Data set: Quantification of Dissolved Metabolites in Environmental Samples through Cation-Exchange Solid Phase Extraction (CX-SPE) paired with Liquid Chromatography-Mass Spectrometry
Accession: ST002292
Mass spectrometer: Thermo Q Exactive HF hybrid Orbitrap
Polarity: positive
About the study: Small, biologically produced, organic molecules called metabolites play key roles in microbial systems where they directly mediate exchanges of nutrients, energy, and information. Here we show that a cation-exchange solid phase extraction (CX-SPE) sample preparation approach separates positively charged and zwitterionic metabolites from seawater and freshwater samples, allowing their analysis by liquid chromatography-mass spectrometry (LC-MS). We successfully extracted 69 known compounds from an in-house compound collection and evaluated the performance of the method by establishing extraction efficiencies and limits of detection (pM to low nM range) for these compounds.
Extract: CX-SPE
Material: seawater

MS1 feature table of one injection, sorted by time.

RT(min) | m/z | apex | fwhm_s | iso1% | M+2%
8.49 | 318.300 | 1.8e4 | 8 | - | -
8.49 | 92.071 | 1.6e4 | 6 | - | -
8.49 | 313.997 | 1.6e4 | 7 | - | -
8.51 | 230.248 | 2.9e4 | 42 | - | -
8.51 | 239.065 | 1.6e4 | 8 | - | -
8.53 | 112.062 | 4.0e4 | 19 | - | -
8.53 | 136.971 | 2.1e4 | 38 | - | -
8.54 | 106.053 | 5.1e4 | 8 | - | -
8.54 | 244.093 | 4.0e4 | 13 | - | -
8.54 | 329.280 | 3.1e4 | 41 | - | -
8.54 | 176.140 | 1.9e4 | 13 | - | -
8.54 | 315.301 | 1.7e4 | 7 | - | -
8.56 | 169.109 | 1.2e5 | 3 | - | -
8.56 | 181.109 | 1.2e5 | 4 | - | -
8.56 | 117.066 | 1.1e5 | 11 | - | -
8.56 | 155.093 | 1.1e5 | 3 | - | -
8.56 | 179.093 | 1.1e5 | 3 | - | -
8.56 | 150.103 | 1.1e5 | 4 | - | -
8.56 | 99.067 | 1.1e5 | 3 | - | -
8.56 | 149.082 | 1.1e5 | 4 | - | -
8.56 | 145.097 | 1.0e5 | 6 | - | -
8.56 | 197.027 | 9.9e4 | 19 | - | -
8.56 | 105.045 | 9.6e4 | 6 | - | -
8.56 | 148.087 | 9.4e4 | 4 | - | -
8.56 | 152.082 | 9.0e4 | 4 | - | -
8.56 | 117.103 | 8.9e4 | 6 | - | -
8.56 | 193.109 | 8.8e4 | 3 | - | -
8.56 | 178.108 | 8.7e4 | 7 | - | -
8.56 | 175.098 | 8.6e4 | 5 | - | -
8.56 | 217.120 | 8.3e4 | 3 | - | -
8.56 | 167.093 | 8.1e4 | 6 | - | -
8.56 | 100.087 | 8.1e4 | 5 | - | -
8.56 | 202.109 | 8.1e4 | 3 | - | -
8.56 | 194.104 | 8.0e4 | 5 | - | -
8.56 | 164.093 | 7.9e4 | 6 | - | -
8.56 | 142.098 | 7.8e4 | 5 | - | -
8.56 | 170.093 | 7.5e4 | 4 | - | -
8.56 | 152.118 | 7.1e4 | 4 | - | -
8.56 | 114.067 | 7.0e4 | 5 | - | -
8.56 | 131.082 | 6.9e4 | 4 | - | -
8.56 | 140.118 | 6.8e4 | 6 | - | -
8.56 | 100.051 | 6.6e4 | 4 | - | -
8.56 | 138.066 | 6.5e4 | 6 | - | -
8.56 | 207.124 | 6.4e4 | 8 | - | -
8.56 | 156.113 | 6.4e4 | 3 | - | -
8.56 | 220.119 | 6.3e4 | 8 | - | -
8.56 | 153.077 | 6.2e4 | 4 | - | -
8.56 | 177.114 | 6.1e4 | 4 | - | -
8.56 | 172.108 | 6.1e4 | 4 | - | -
8.56 | 199.127 | 5.6e4 | 8 | - | -
8.56 | 257.152 | 5.5e4 | 18 | - | -
8.56 | 204.124 | 5.5e4 | 6 | - | -
8.56 | 143.118 | 5.4e4 | 5 | - | -
8.56 | 166.086 | 4.7e4 | 21 | - | -
8.56 | 134.071 | 4.7e4 | 7 | - | -
8.56 | 184.108 | 4.5e4 | 6 | - | -
8.56 | 381.110 | 4.5e4 | 5 | - | -
8.56 | 180.113 | 4.3e4 | 5 | - | -
8.56 | 170.129 | 4.1e4 | 6 | - | -
8.56 | 203.103 | 4.0e4 | 10 | - | -
8.56 | 188.093 | 3.8e4 | 7 | - | -
8.56 | 100.040 | 3.8e4 | 20 | - | -
8.56 | 218.103 | 3.4e4 | 12 | - | -
8.56 | 164.082 | 3.4e4 | 5 | - | -
8.56 | 137.107 | 3.4e4 | 21 | - | -
8.56 | 234.135 | 3.4e4 | 4 | - | -
8.56 | 127.062 | 3.4e4 | 8 | - | -
8.56 | 121.076 | 3.3e4 | 10 | - | -
8.56 | 233.113 | 3.3e4 | 7 | - | -
8.56 | 153.102 | 3.2e4 | 7 | - | -
8.56 | 137.071 | 3.1e4 | 18 | - | -
8.56 | 185.092 | 2.8e4 | 37 | - | -
8.56 | 130.061 | 2.4e4 | 32 | - | -
8.56 | 86.097 | 2.4e4 | 14 | - | -
8.56 | 167.082 | 2.2e4 | 27 | - | -
8.56 | 379.591 | 2.2e4 | 9 | - | -
8.56 | 243.134 | 2.1e4 | 16 | - | -
8.56 | 88.022 | 2.0e4 | 34 | - | -
8.56 | 217.107 | 2.0e4 | 17 | - | -
8.56 | 187.072 | 1.8e4 | 10 | - | -
8.57 | 216.951 | 4.9e4 | 23 | - | -
8.57 | 154.050 | 4.8e4 | 31 | - | -
8.57 | 350.062 | 3.8e4 | 22 | - | -
8.57 | 222.113 | 2.7e4 | 34 | - | -
8.57 | 239.149 | 2.5e4 | 56 | - | -
8.57 | 722.510 | 2.5e4 | 51 | - | -
8.57 | 353.207 | 2.3e4 | 11 | - | -
8.57 | 186.087 | 1.9e4 | 17 | - | -
8.57 | 188.128 | 1.7e4 | 8 | - | -
8.61 | 266.075 | 2.4e4 | 11 | - | -
8.61 | 154.061 | 2.1e4 | 11 | - | -
8.61 | 135.044 | 1.8e4 | 22 | - | -
8.62 | 313.143 | 2.1e4 | 11 | - | -
8.62 | 198.076 | 1.9e4 | 11 | - | -
8.64 | 106.053 | 4.4e4 | 5 | - | -
8.64 | 406.203 | 3.2e4 | 51 | - | -
8.64 | 185.129 | 1.5e4 | 16 | - | -
8.65 | 168.066 | 6.4e4 | 12 | - | -
8.65 | 209.015 | 4.9e4 | 11 | - | -
8.65 | 561.082 | 2.9e4 | 34 | - | -
8.65 | 399.347 | 2.5e4 | 22 | - | -
8.65 | 466.991 | 2.2e4 | 25 | - | -
8.65 | 154.086 | 2.1e4 | 10 | - | -
8.65 | 245.150 | 2.0e4 | 10 | - | -
8.65 | 226.211 | 1.9e4 | 19 | - | -
8.65 | 150.092 | 1.6e4 | 10 | - | -
8.65 | 170.097 | 1.6e4 | 11 | - | -
8.67 | 162.113 | 1.2e5 | 16 | - | -
8.67 | 195.000 | 7.2e4 | 26 | - | -
8.67 | 136.022 | 6.7e4 | 9 | - | -
8.67 | 445.667 | 6.6e4 | 37 | - | -
8.67 | 156.102 | 3.6e4 | 18 | - | -
8.67 | 237.076 | 2.8e4 | 134 | - | -
8.67 | 369.102 | 2.5e4 | 21 | - | -
8.67 | 170.027 | 2.1e4 | 30 | - | -
8.67 | 113.060 | 2.0e4 | 49 | - | -
8.67 | 148.112 | 1.7e4 | 10 | - | -
8.68 | 96.078 | 2.4e4 | 43 | - | -
8.68 | 153.074 | 1.6e4 | 12 | - | -
8.68 | 85.040 | 1.6e4 | 5 | - | -
8.70 | 279.159 | 2.6e4 | 64 | - | -
8.70 | 173.071 | 2.0e4 | 7 | - | -
8.70 | 156.051 | 1.9e4 | 7 | - | -
8.70 | 358.163 | 1.9e4 | 22 | - | -
8.70 | 714.211 | 1.8e4 | 6 | - | -
8.72 | 105.045 | 8.8e4 | 9 | - | -
8.72 | 135.017 | 3.6e4 | 8 | - | -
8.72 | 657.255 | 2.7e4 | 56 | - | -
8.72 | 176.039 | 2.6e4 | 7 | - | -
8.72 | 138.028 | 2.1e4 | 8 | - | -
8.72 | 89.060 | 2.1e4 | 19 | - | -
8.72 | 218.062 | 2.0e4 | 9 | - | -
8.72 | 304.176 | 1.8e4 | 8 | - | -
8.72 | 318.301 | 1.6e4 | 8 | - | -
8.73 | 174.039 | 1.2e5 | 11 | - | -
8.73 | 193.010 | 7.7e4 | 10 | - | -
8.73 | 106.053 | 6.2e4 | 9 | - | -
8.73 | 388.124 | 4.8e4 | 14 | - | -
8.73 | 143.154 | 3.7e4 | 56 | - | -
8.73 | 172.097 | 3.0e4 | 25 | - | -
8.73 | 252.025 | 2.5e4 | 21 | - | -
8.73 | 224.100 | 2.0e4 | 18 | - | -
8.75 | 208.097 | 2.2e4 | 6 | - | -
8.75 | 563.079 | 2.1e4 | 8 | - | -
8.76 | 395.053 | 4.8e4 | 9 | - | -
8.76 | 524.216 | 3.9e4 | 63 | - | -
8.76 | 606.140 | 3.5e4 | 8 | - | -
8.76 | 256.107 | 3.4e4 | 7 | - | -
8.76 | 420.108 | 3.0e4 | 7 | - | -
8.76 | 200.112 | 2.7e4 | 11 | - | -
8.76 | 295.206 | 2.6e4 | 12 | - | -
8.76 | 401.248 | 2.3e4 | 23 | - | -
8.76 | 525.653 | 2.2e4 | 6 | - | -
8.76 | 551.210 | 1.5e4 | 10 | - | -
8.78 | 136.022 | 6.1e4 | 10 | - | -
8.78 | 183.965 | 6.1e4 | 11 | - | -
8.78 | 258.131 | 4.6e4 | 15 | - | -
8.78 | 133.064 | 3.1e4 | 17 | - | -
8.78 | 131.163 | 2.0e4 | 11 | - | -
8.78 | 227.175 | 1.9e4 | 15 | - | -
8.78 | 462.143 | 1.8e4 | 12 | - | -
8.78 | 161.096 | 1.6e4 | 16 | - | -
8.78 | 161.092 | 1.6e4 | 5 | - | -
8.80 | 163.075 | 2.8e4 | 48 | - | -
8.80 | 238.108 | 2.5e4 | 49 | - | -
8.80 | 158.097 | 2.4e4 | 12 | - | -
8.80 | 193.002 | 2.2e4 | 21 | - | -
8.80 | 186.222 | 2.1e4 | 14 | - | -
8.80 | 429.199 | 2.1e4 | 10 | - | -
8.81 | 98.097 | 2.2e4 | 9 | - | -
8.81 | 284.161 | 2.1e4 | 19 | - | -
8.83 | 333.169 | 1.2e5 | 11 | - | -
8.83 | 180.102 | 1.1e5 | 18 | - | -
8.83 | 580.687 | 3.0e4 | 36 | - | -
8.83 | 278.903 | 2.2e4 | 38 | - | -
8.83 | 335.158 | 2.1e4 | 8 | - | -
8.83 | 243.150 | 1.8e4 | 8 | - | -
8.83 | 353.207 | 1.7e4 | 10 | - | -
8.83 | 180.109 | 1.5e4 | 9 | - | -
8.84 | 123.081 | 2.1e4 | 34 | - | -
8.84 | 198.149 | 1.8e4 | 22 | - | -
8.86 | 204.135 | 2.7e4 | 16 | - | -
8.86 | 371.092 | 2.0e4 | 19 | - | -
8.86 | 152.071 | 1.7e4 | 10 | - | -
8.86 | 189.019 | 1.7e4 | 9 | - | -
8.88 | 160.097 | 1.0e5 | 72 | - | -
8.88 | 147.076 | 2.5e4 | 13 | - | -
8.88 | 452.322 | 2.4e4 | 5 | - | -
8.88 | 261.121 | 2.1e4 | 30 | - | -
8.88 | 138.969 | 2.1e4 | 16 | - | -
8.88 | 176.139 | 1.9e4 | 9 | - | -
8.88 | 448.193 | 1.9e4 | 11 | - | -
8.88 | 315.301 | 1.8e4 | 18 | - | -
8.88 | 313.997 | 1.6e4 | 19 | - | -
8.88 | 97.065 | 1.5e4 | 6 | - | -
8.88 | 272.152 | 1.5e4 | 9 | - | -
8.89 | 474.145 | 6.6e4 | 93 | 47 | -
8.89 | 467.147 | 5.9e4 | 28 | - | -
8.89 | 142.061 | 3.7e4 | 14 | - | -
8.89 | 165.055 | 3.2e4 | 14 | - | -
8.89 | 340.619 | 3.0e4 | 23 | - | -
8.89 | 532.721 | 2.6e4 | 20 | - | -
8.89 | 93.034 | 2.4e4 | 22 | - | -
8.89 | 146.081 | 2.3e4 | 17 | - | -
8.89 | 142.123 | 2.2e4 | 21 | - | -
8.89 | 275.104 | 2.1e4 | 5 | - | -
8.89 | 350.612 | 1.9e4 | 5 | - | -
8.89 | 198.186 | 1.8e4 | 5 | - | -
8.89 | 157.134 | 1.7e4 | 13 | - | -
8.91 | 136.076 | 6.5e4 | 13 | - | -
8.91 | 123.044 | 2.6e4 | 11 | - | -
8.91 | 358.163 | 2.5e4 | 11 | - | -
8.91 | 210.076 | 2.3e4 | 13 | - | -
8.91 | 196.097 | 1.7e4 | 9 | - | -
8.94 | 124.040 | 2.5e4 | 25 | - | -
8.95 | 105.045 | 8.0e4 | 6 | - | -
8.95 | 412.390 | 5.9e4 | 5 | - | -
8.95 | 313.143 | 2.0e4 | 23 | - | -
8.97 | 108.056 | 4.7e4 | 10 | - | -
8.97 | 216.124 | 4.3e4 | 12 | - | -
8.97 | 579.278 | 2.6e4 | 93 | - | -
8.98 | 153.114 | 1.2e5 | 6 | - | -
8.98 | 163.098 | 1.2e5 | 7 | - | -
8.98 | 89.071 | 1.1e5 | 7 | - | -
8.98 | 169.108 | 1.1e5 | 7 | - | -
8.98 | 139.098 | 1.1e5 | 6 | - | -
8.98 | 126.066 | 1.0e5 | 9 | - | -
8.98 | 199.127 | 1.0e5 | 5 | - | -
8.98 | 117.066 | 1.0e5 | 7 | - | -
8.98 | 145.097 | 9.9e4 | 7 | - | -
8.98 | 168.113 | 9.7e4 | 7 | - | -
8.98 | 156.113 | 9.5e4 | 6 | - | -
8.98 | 117.103 | 8.8e4 | 7 | - | -
8.98 | 142.098 | 8.6e4 | 7 | - | -
8.98 | 181.109 | 8.0e4 | 7 | - | -
8.98 | 152.082 | 7.7e4 | 7 | - | -
8.98 | 149.082 | 7.1e4 | 9 | - | -
8.98 | 167.093 | 7.0e4 | 8 | - | -
8.98 | 100.051 | 6.8e4 | 7 | - | -
8.98 | 193.109 | 6.8e4 | 9 | - | -
8.98 | 144.077 | 6.7e4 | 9 | - | -
8.98 | 154.134 | 6.6e4 | 8 | - | -
8.98 | 177.114 | 6.6e4 | 6 | - | -
8.98 | 164.093 | 6.5e4 | 8 | - | -
8.98 | 139.087 | 6.2e4 | 7 | - | -
8.98 | 113.082 | 6.0e4 | 6 | - | -
8.98 | 152.118 | 5.9e4 | 7 | - | -
8.98 | 217.120 | 5.8e4 | 7 | - | -
8.98 | 183.124 | 5.7e4 | 6 | - | -
8.98 | 172.108 | 5.5e4 | 21 | - | -
8.98 | 158.129 | 5.4e4 | 5 | - | -
8.98 | 170.129 | 5.3e4 | 7 | - | -
8.98 | 157.108 | 5.0e4 | 6 | - | -
8.98 | 127.098 | 4.9e4 | 5 | - | -
8.98 | 143.118 | 4.7e4 | 7 | - | -
8.98 | 192.124 | 4.7e4 | 5 | - | -
8.98 | 207.124 | 4.7e4 | 8 | - | -
8.98 | 197.104 | 4.5e4 | 6 | - | -
8.98 | 220.119 | 4.5e4 | 7 | - | -
8.98 | 381.110 | 4.3e4 | 6 | - | -
8.98 | 169.145 | 4.3e4 | 5 | - | -
8.98 | 158.093 | 4.1e4 | 6 | - | -
8.98 | 153.077 | 4.0e4 | 7 | - | -
8.98 | 234.135 | 3.7e4 | 7 | - | -
8.98 | 197.140 | 3.6e4 | 5 | - | -
8.98 | 89.035 | 3.6e4 | 13 | - | -
8.98 | 188.093 | 3.6e4 | 6 | - | -
8.98 | 179.129 | 3.5e4 | 4 | - | -
8.98 | 191.093 | 3.5e4 | 5 | - | -
8.98 | 222.135 | 3.4e4 | 7 | - | -
8.98 | 180.113 | 3.4e4 | 16 | - | -
8.98 | 162.103 | 3.3e4 | 14 | - | -
8.98 | 100.040 | 3.3e4 | 14 | - | -
8.98 | 205.109 | 3.3e4 | 5 | - | -
8.98 | 166.109 | 3.2e4 | 6 | - | -
8.98 | 243.134 | 3.2e4 | 24 | - | -
8.98 | 182.129 | 3.2e4 | 5 | - | -
8.98 | 161.082 | 3.1e4 | 5 | - | -
8.98 | 245.114 | 3.0e4 | 41 | - | -
8.98 | 289.176 | 2.8e4 | 23 | - | -
8.98 | 209.103 | 2.8e4 | 5 | - | -
8.98 | 171.076 | 2.8e4 | 34 | - | -
8.98 | 182.092 | 2.7e4 | 7 | - | -
8.98 | 185.104 | 2.7e4 | 5 | - | -
8.98 | 174.087 | 2.6e4 | 16 | - | -
8.98 | 84.045 | 2.5e4 | 15 | - | -
8.98 | 168.077 | 2.5e4 | 7 | - | -
8.98 | 200.103 | 2.5e4 | 86 | - | -
8.98 | 121.076 | 2.3e4 | 15 | - | -
8.98 | 226.108 | 2.0e4 | 33 | - | -
9.00 | 84.056 | 1.1e5 | 7 | - | -
9.00 | 131.082 | 9.8e4 | 7 | - | -
9.00 | 114.067 | 7.9e4 | 7 | - | -
9.00 | 140.118 | 7.7e4 | 7 | - | -
9.00 | 170.093 | 5.7e4 | 7 | - | -
9.00 | 194.104 | 5.6e4 | 7 | - | -
9.00 | 155.129 | 5.4e4 | 5 | - | -
9.00 | 146.092 | 4.3e4 | 7 | - | -
9.00 | 167.129 | 4.2e4 | 6 | - | -
9.00 | 165.077 | 3.8e4 | 5 | - | -
9.00 | 355.935 | 3.3e4 | 107 | - | -
9.00 | 158.118 | 3.0e4 | 51 | - | -
9.00 | 103.051 | 2.7e4 | 6 | - | -
9.00 | 187.098 | 2.5e4 | 6 | - | -
9.00 | 178.098 | 2.4e4 | 6 | - | -
9.00 | 153.066 | 2.3e4 | 19 | - | -
9.00 | 182.104 | 2.1e4 | 4 | - | -
9.00 | 218.103 | 2.0e4 | 17 | - | -
9.00 | 245.150 | 2.0e4 | 11 | - | -
9.02 | 150.103 | 1.0e5 | 8 | - | -
9.02 | 123.067 | 9.1e4 | 7 | - | -
9.02 | 99.067 | 8.9e4 | 7 | - | -
9.02 | 155.093 | 8.7e4 | 7 | - | -
9.02 | 175.098 | 7.2e4 | 8 | - | -
9.02 | 208.119 | 6.7e4 | 7 | - | -
9.02 | 179.093 | 6.4e4 | 7 | - | -
9.02 | 202.108 | 5.0e4 | 7 | - | -
9.02 | 141.102 | 4.7e4 | 8 | - | -
9.02 | 206.104 | 4.0e4 | 7 | - | -
9.02 | 152.093 | 3.2e4 | 6 | - | -
9.02 | 196.119 | 3.1e4 | 5 | - | -
9.02 | 191.129 | 3.0e4 | 7 | - | -
9.02 | 153.102 | 2.8e4 | 17 | - | -
9.02 | 164.118 | 2.8e4 | 7 | - | -
9.02 | 137.071 | 2.7e4 | 36 | - | -
9.02 | 233.113 | 2.3e4 | 19 | - | -
9.02 | 236.114 | 2.1e4 | 4 | - | -
9.02 | 195.113 | 1.6e4 | 10 | - | -
9.03 | 161.038 | 7.2e4 | 8 | - | -
9.03 | 184.108 | 4.7e4 | 9 | - | -
9.03 | 164.082 | 2.8e4 | 7 | - | -
9.03 | 448.164 | 2.8e4 | 55 | - | -
9.03 | 298.176 | 2.3e4 | 22 | - | -
9.05 | 126.078 | 3.0e4 | 24 | - | -
9.05 | 216.096 | 3.0e4 | 18 | - | -
9.05 | 227.228 | 2.3e4 | 5 | - | -
9.05 | 93.034 | 2.1e4 | 12 | - | -
9.06 | 222.076 | 2.9e4 | 25 | - | -
9.06 | 275.278 | 2.1e4 | 44 | - | -
9.06 | 142.123 | 2.1e4 | 14 | - | -
9.06 | 188.128 | 2.1e4 | 11 | - | -
9.08 | 155.087 | 7.8e4 | 11 | - | -
9.08 | 561.083 | 4.7e4 | 15 | - | -
9.08 | 475.143 | 4.2e4 | 91 | - | -
9.08 | 368.601 | 3.8e4 | 21 | 51 | -
9.08 | 398.579 | 3.2e4 | 6 | - | -
9.08 | 97.065 | 2.2e4 | 33 | - | -
9.08 | 409.950 | 2.2e4 | 5 | - | -
9.08 | 170.027 | 2.0e4 | 15 | - | -
9.09 | 257.152 | 6.2e4 | 47 | - | -
9.09 | 349.994 | 5.8e4 | 9 | - | -
9.09 | 397.580 | 3.3e4 | 14 | - | -
9.09 | 102.055 | 2.6e4 | 76 | - | -
9.09 | 380.174 | 2.6e4 | 11 | - | -
9.09 | 185.092 | 2.5e4 | 16 | - | -
9.09 | 466.991 | 2.4e4 | 12 | - | -
9.09 | 369.599 | 2.4e4 | 20 | - | -
9.09 | 213.036 | 2.2e4 | 11 | - | -
9.09 | 379.172 | 2.2e4 | 48 | - | -
9.09 | 621.038 | 2.1e4 | 7 | - | -
9.11 | 351.991 | 4.3e4 | 11 | - | -
9.11 | 82.946 | 3.7e4 | 17 | - | -
9.11 | 154.087 | 2.0e4 | 5 | - | -
9.11 | 96.078 | 1.9e4 | 8 | - | -
9.11 | 353.207 | 1.8e4 | 14 | - | -
9.11 | 161.096 | 1.6e4 | 6 | - | -
9.12 | 294.033 | 7.3e4 | 93 | - | -
9.12 | 112.040 | 7.0e4 | 9 | - | -
9.12 | 464.993 | 3.7e4 | 23 | - | -
9.12 | 563.079 | 2.9e4 | 8 | - | -
9.12 | 96.058 | 1.9e4 | 10 | - | -
9.12 | 113.060 | 1.9e4 | 9 | - | -
9.14 | 136.022 | 6.0e4 | 17 | - | -
9.14 | 255.021 | 2.2e4 | 7 | - | -
9.14 | 336.180 | 2.0e4 | 18 | - | -
9.14 | 227.230 | 1.8e4 | 7 | - | -
9.14 | 401.248 | 1.8e4 | 7 | - | -
9.17 | 108.081 | 2.0e4 | 11 | - | -
9.19 | 224.128 | 6.3e4 | 15 | - | -
9.19 | 175.108 | 3.4e4 | 27 | - | -
9.19 | 193.002 | 1.7e4 | 10 | - | -
9.20 | 152.046 | 7.3e4 | 15 | - | -
9.20 | 155.082 | 7.2e4 | 17 | - | -
9.20 | 136.022 | 5.3e4 | 9 | - | -
9.20 | 424.123 | 2.4e4 | 13 | - | -
9.20 | 185.129 | 2.2e4 | 23 | - | -
9.20 | 284.161 | 2.1e4 | 9 | - | -
9.20 | 146.081 | 2.0e4 | 8 | - | -
9.20 | 402.142 | 2.0e4 | 6 | - | -
9.20 | 139.988 | 1.9e4 | 10 | - | -
9.20 | 154.050 | 1.8e4 | 7 | - | -
9.20 | 198.149 | 1.7e4 | 10 | - | -
9.20 | 128.071 | 1.7e4 | 7 | - | -
9.22 | 166.053 | 5.6e4 | 18 | - | -
9.22 | 177.114 | 4.0e4 | 13 | - | -
9.22 | 85.040 | 2.7e4 | 10 | - | -
9.22 | 249.124 | 2.2e4 | 70 | - | -
9.22 | 130.061 | 2.1e4 | 14 | - | -
9.22 | 234.135 | 1.9e4 | 8 | - | -
9.22 | 226.211 | 1.9e4 | 6 | - | -
